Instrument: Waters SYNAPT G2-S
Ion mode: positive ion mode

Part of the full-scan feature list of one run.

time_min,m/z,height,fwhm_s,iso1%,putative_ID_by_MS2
1.52,220.9982,4.1e3,20,-,
1.52,174.9930,3.7e3,20,-,
1.52,313.0513,3.6e3,20,-,
1.52,321.9989,3.2e3,16,-,
1.52,356.0791,3.1e3,25,-,
1.52,135.0304,3.1e3,23,-,
1.52,290.0586,3.0e3,20,-,
1.52,136.0392,2.8e3,16,-,
1.52,208.9758,2.2e3,16,-,
1.52,382.0199,1.8e3,16,-,
1.52,411.0809,1.7e3,16,-,
1.52,311.0298,1.7e3,12,-,
1.52,120.0195,1.7e3,12,-,
1.57,153.0651,3.8e3,20,-,
1.65,160.0758,9.6e3,16,-,
1.71,136.0621,1.8e4,16,10,
1.71,268.1038,1.3e4,16,-,
1.71,262.1645,9.1e3,16,-,CAR 5:0;O; C12H23NO5 [M+H]+
1.71,151.9226,3.3e3,57,-,
1.71,192.9486,2.1e3,36,-,
1.79,188.0706,4.4e4,33,12,
1.79,146.0602,2.2e4,33,-,
1.79,144.0810,7.4e3,36,-,
1.79,170.0602,3.6e3,36,15,
1.79,478.1065,3.0e3,13,-,
1.79,250.8998,2.5e3,25,-,
1.79,209.9278,1.9e3,68,-,
1.79,159.0917,1.8e3,33,-,
1.79,141.9589,1.7e3,319,-,
1.85,153.0409,7.5e3,17,-,
1.85,173.0791,5.2e3,25,8,
1.93,120.0812,7.5e5,15,8,C8H10N+
1.93,103.0547,8.0e4,15,-,
1.93,290.1597,5.0e4,20,-,
1.93,166.0865,4.9e4,15,-,Phenylalanine; C9H11NO2 [M+H]+
1.93,271.0748,5.8e3,24,-,
1.93,186.1064,1.7e3,15,-,
1.99,136.0622,2.9e4,17,-,
1.99,245.0997,1.1e4,17,-,
1.99,155.0033,4.3e3,17,-,
2.05,359.1033,4.4e4,12,-,
2.05,217.1047,1.2e4,12,-,
2.05,229.1549,6.2e3,12,-,
2.05,116.0708,4.4e3,20,-,
2.05,152.0709,3.9e3,12,-,
2.05,202.1074,3.7e3,12,-,
2.05,136.9313,3.1e3,20,-,
2.05,193.9307,1.7e3,20,-,
2.13,188.0711,3.0e5,12,-,
2.13,146.0605,1.4e5,12,-,
2.13,261.1309,4.9e4,29,11,
2.13,144.0811,4.9e4,17,-,
2.13,118.0653,4.1e4,17,-,
2.13,291.1631,1.3e4,13,24,
2.13,133.0764,8.8e3,12,-,
2.13,115.0546,4.4e3,37,-,
2.13,205.0972,3.9e3,20,-,
2.13,157.0842,3.6e3,17,-,
2.13,231.1202,2.5e3,20,-,
2.19,305.1572,3.6e5,17,11,
2.19,195.0364,4.5e4,13,-,
2.19,116.9683,1.2e4,22,-,
2.19,316.2116,1.2e4,29,23,
2.19,300.1982,7.9e3,13,-,
2.19,193.1387,3.6e3,17,-,
2.19,283.1260,2.2e3,29,-,
2.27,349.1832,4.2e5,12,-,
2.27,393.2092,3.8e5,13,-,
2.27,301.1191,5.4e4,12,-,
2.27,371.2269,2.8e4,13,-,
2.27,327.2010,2.2e4,12,-,
2.27,365.1568,1.4e4,12,-,
2.27,133.0862,7.6e3,12,-,
2.27,275.1464,5.9e3,17,-,
2.27,177.1128,4.6e3,17,-,
2.27,183.0782,4.6e3,17,-,
2.27,187.0958,2.8e3,20,-,
2.32,245.1360,2.5e3,20,-,
2.46,437.2344,1.7e5,17,-,
2.46,179.0637,2.8e4,12,-,C9H11N2S+
2.46,415.2524,1.3e4,25,-,
2.46,215.1253,6.5e3,17,-,
2.46,416.2266,5.7e3,12,-,
2.52,289.1618,4.3e3,12,-,
2.52,171.0992,1.8e3,20,-,
2.60,481.2604,2.1e5,12,20,
2.66,495.2376,2.9e3,17,-,
2.74,503.3046,1.4e4,13,-,
2.80,525.2864,1.4e5,17,-,
2.80,225.1099,3.1e3,36,-,
2.94,569.3131,8.2e4,16,-,
3.07,186.1127,2.9e3,15,-,
3.21,613.3392,8.4e4,12,-,
3.21,318.1649,7.0e4,12,29,
3.21,481.2602,1.9e3,33,-,
3.40,363.2164,4.9e3,12,-,
3.40,196.0949,2.9e3,15,-,
3.40,218.0761,2.8e3,15,-,
3.46,340.1774,4.0e4,12,-,
3.46,657.3646,2.2e4,12,34,
